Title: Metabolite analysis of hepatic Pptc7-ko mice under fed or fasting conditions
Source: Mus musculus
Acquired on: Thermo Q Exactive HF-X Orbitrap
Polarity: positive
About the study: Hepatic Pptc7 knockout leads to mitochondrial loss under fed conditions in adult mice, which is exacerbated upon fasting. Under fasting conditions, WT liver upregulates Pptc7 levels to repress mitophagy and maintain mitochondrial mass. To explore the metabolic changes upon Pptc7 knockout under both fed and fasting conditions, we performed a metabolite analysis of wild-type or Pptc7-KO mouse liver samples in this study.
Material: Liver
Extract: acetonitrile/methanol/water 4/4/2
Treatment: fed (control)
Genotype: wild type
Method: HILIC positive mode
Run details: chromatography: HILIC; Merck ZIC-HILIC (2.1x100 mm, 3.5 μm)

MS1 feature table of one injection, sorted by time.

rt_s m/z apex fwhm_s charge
566 247.0038 1.0e6 24 -
566 379.9940 4.9e5 16 -
566 207.0795 4.3e5 10 -
566 329.0069 4.1e5 11 -
566 184.0454 3.4e5 54 -
566 332.3308 3.3e5 45 -
566 404.9928 2.8e5 14 -
566 278.9552 2.8e5 13 -
566 426.9876 2.8e5 16 -
567 84.0814 9.3e5 3 -
567 420.9705 5.5e5 16 -
567 304.0078 5.4e5 23 -
567 223.0082 4.2e5 20 -
567 344.9844 9.6e5 24 -
567 162.0760 6.2e5 29 -
567 274.1647 2.8e5 7 -
568 211.0689 2.4e6 5 1
568 122.0812 7.7e5 2 -
568 233.0508 4.7e5 6 -
568 172.0604 3.0e5 5 -
568 120.9663 2.6e5 27 -
568 189.0870 2.6e6 5 1
568 260.1492 2.2e6 7 1
568 174.0501 8.9e5 5 -
568 269.0808 3.3e5 6 -
568 171.0764 3.2e5 6 -
568 231.0006 2.6e5 9 -
569 84.0814 1.4e6 4 1
570 122.0814 1.1e6 3 -
570 148.0968 6.6e5 5 -
571 105.0428 3.3e6 6 -
571 88.0763 8.9e5 3 -
572 139.1230 3.1e5 48 -
573 128.9536 4.8e5 19 -
573 69.0454 2.7e5 12 -
575 186.9953 3.0e6 25 -
575 146.0188 2.9e6 28 -
575 268.9983 1.3e6 19 -
575 188.1756 3.7e5 34 -
575 106.0866 1.1e6 11 -
